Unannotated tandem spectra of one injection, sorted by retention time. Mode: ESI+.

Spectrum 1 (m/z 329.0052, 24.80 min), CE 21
51.061 100
85.016 91
86.873 83
137.925 86
172.950 76
297.129 86

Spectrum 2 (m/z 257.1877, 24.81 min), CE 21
54.967 12
205.912 13
212.114 12
257.188 100

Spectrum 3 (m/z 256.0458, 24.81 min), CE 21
88.076 7
194.009 52
202.066 12
218.942 7
256.046 100

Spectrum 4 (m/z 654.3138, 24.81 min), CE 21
184.867 23
202.078 100
368.067 22
377.139 20
401.121 20
544.203 23

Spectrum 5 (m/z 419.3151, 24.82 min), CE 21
67.093 16
202.078 100
248.895 18
336.776 18
342.156 19

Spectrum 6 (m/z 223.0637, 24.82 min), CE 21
149.024 30
154.921 17
181.057 17
202.078 95
207.032 22
215.802 19
223.064 100

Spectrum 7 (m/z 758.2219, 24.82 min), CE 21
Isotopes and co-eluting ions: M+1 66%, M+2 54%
104.038 3
118.908 3
149.045 6
158.964 3
184.087 3
202.078 10
221.084 7
239.095 11
281.051 13
295.105 4
299.062 34
341.019 7
355.070 10
359.027 17
415.036 14
429.089 18
503.107 10
758.222 100

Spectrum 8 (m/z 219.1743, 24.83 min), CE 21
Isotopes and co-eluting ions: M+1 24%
103.899 5
113.095 5
118.880 5
128.007 5
182.985 5
202.078 31
219.174 100

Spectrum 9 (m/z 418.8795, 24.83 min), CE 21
51.031 21
202.078 100
203.085 28
255.087 19
351.958 22
415.986 21
418.880 35

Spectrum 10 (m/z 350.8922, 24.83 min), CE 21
197.808 14
202.078 100
203.084 13
248.904 13

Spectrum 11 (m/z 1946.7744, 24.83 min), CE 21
193.223 14
202.078 100
210.748 17
229.740 17
666.207 18
1047.502 18

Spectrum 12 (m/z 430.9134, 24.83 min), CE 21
98.984 23
123.915 15
139.828 16
158.964 52
202.078 100
208.952 22
220.824 14
230.764 17
311.099 16

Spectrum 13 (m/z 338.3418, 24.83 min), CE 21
64.886 15
202.077 93
216.930 14
279.974 14
338.342 100

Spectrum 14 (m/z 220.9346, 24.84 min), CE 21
90.977 92
94.911 21
202.078 100
203.085 37

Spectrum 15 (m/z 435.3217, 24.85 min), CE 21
57.000 18
89.086 17
135.039 17
202.078 100
215.148 17
431.036 18

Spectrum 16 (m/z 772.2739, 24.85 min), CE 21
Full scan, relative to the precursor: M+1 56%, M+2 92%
84.024 21
105.068 19
116.139 22
131.161 19
202.078 100
203.157 20
356.031 18
394.467 19
583.809 21

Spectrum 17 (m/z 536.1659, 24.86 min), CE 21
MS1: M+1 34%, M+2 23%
117.006 10
157.203 12
166.946 9
203.085 100
226.256 10
281.051 16
299.062 22
406.449 11
536.163 30

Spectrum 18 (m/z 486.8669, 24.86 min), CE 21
55.898 87
61.045 86
100.139 91
223.157 83
236.074 77
253.820 93
266.109 91
350.897 100
430.494 94

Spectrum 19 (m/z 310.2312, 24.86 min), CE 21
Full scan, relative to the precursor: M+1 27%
52.883 15
64.274 19
73.659 20
132.518 17
153.620 16
190.543 16
207.186 67
223.636 17
230.629 18
310.232 100

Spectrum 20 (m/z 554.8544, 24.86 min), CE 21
83.948 82
197.200 75
251.858 75
297.154 76
355.337 80
425.114 74
554.852 100

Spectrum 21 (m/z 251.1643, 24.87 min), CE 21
57.045 15
69.071 12
98.984 19
103.901 13
223.077 17
233.191 13
251.164 100

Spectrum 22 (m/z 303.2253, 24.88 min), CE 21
102.128 41
104.909 11
114.976 10
137.049 10
165.051 11
173.206 12
203.085 100
271.930 10

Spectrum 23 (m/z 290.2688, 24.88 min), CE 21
124.944 11
202.066 22
203.085 100
272.186 11
290.269 41

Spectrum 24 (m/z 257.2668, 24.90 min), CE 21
52.051 7
66.898 7
101.124 7
203.085 32
242.149 7
257.267 100

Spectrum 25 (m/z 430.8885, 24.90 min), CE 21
87.043 20
92.967 22
98.984 26
158.964 57
203.085 100
208.953 23
234.812 18
412.211 17
430.887 20

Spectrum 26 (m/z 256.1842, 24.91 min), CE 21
175.084 2
194.009 13
256.184 100

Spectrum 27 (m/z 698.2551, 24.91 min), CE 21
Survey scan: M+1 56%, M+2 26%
119.945 17
149.045 24
159.978 18
183.178 19
221.084 32
225.044 27
239.095 38
295.103 49
299.061 19
369.122 26
698.254 100

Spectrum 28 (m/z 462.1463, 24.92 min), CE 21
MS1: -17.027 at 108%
181.954 76
197.933 97
224.873 92
339.829 100
458.379 96

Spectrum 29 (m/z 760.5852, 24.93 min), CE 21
85.977 19
124.990 20
126.161 17
149.045 26
184.074 64
203.085 100
221.085 28
281.051 52
299.061 80
301.059 30
355.069 32
359.029 40
361.027 24
415.036 29
417.034 34
431.086 31
505.106 31
543.782 22
596.766 19
732.619 22
760.586 27

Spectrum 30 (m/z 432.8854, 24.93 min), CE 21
89.899 70
98.984 100
138.167 65
286.085 73
432.882 89

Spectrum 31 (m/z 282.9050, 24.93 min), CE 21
72.959 89
87.011 100
89.866 87
255.046 96

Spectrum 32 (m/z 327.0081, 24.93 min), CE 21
63.015 74
86.893 79
123.117 100
176.903 81
248.187 89
272.206 89

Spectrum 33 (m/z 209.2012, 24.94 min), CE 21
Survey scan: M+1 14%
79.884 2
80.975 2
103.881 2
135.117 3
138.917 3
209.201 100

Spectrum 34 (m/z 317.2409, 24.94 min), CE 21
98.866 26
102.128 100
158.050 26

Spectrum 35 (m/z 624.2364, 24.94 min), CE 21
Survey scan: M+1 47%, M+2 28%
115.956 15
202.059 20
203.085 100
221.085 43
226.791 16
239.095 20
266.292 16
624.235 51

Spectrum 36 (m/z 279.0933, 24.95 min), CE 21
80.948 29
149.023 100
203.085 75
249.721 17
279.093 97

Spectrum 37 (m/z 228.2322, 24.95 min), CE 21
151.038 6
158.802 6
202.066 10
228.232 100

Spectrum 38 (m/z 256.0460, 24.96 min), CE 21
194.009 58
256.046 100

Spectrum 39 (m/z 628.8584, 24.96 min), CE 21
81.538 67
89.787 57
106.644 70
110.417 59
119.378 62
137.868 62
151.217 68
154.303 71
158.964 100
206.797 58

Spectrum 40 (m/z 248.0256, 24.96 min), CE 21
63.946 13
146.033 16
174.973 17
182.227 14
248.025 100

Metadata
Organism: Homo sapiens; human cytomegalovirus
Mass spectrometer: Thermo Orbitrap Exploris 240
Strain: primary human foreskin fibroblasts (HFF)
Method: positive mode, reversed phase C18
Dose: 100 ug/mL
Material: cultured primary fibroblast cells
Time: 72 hours post infection
Treatment: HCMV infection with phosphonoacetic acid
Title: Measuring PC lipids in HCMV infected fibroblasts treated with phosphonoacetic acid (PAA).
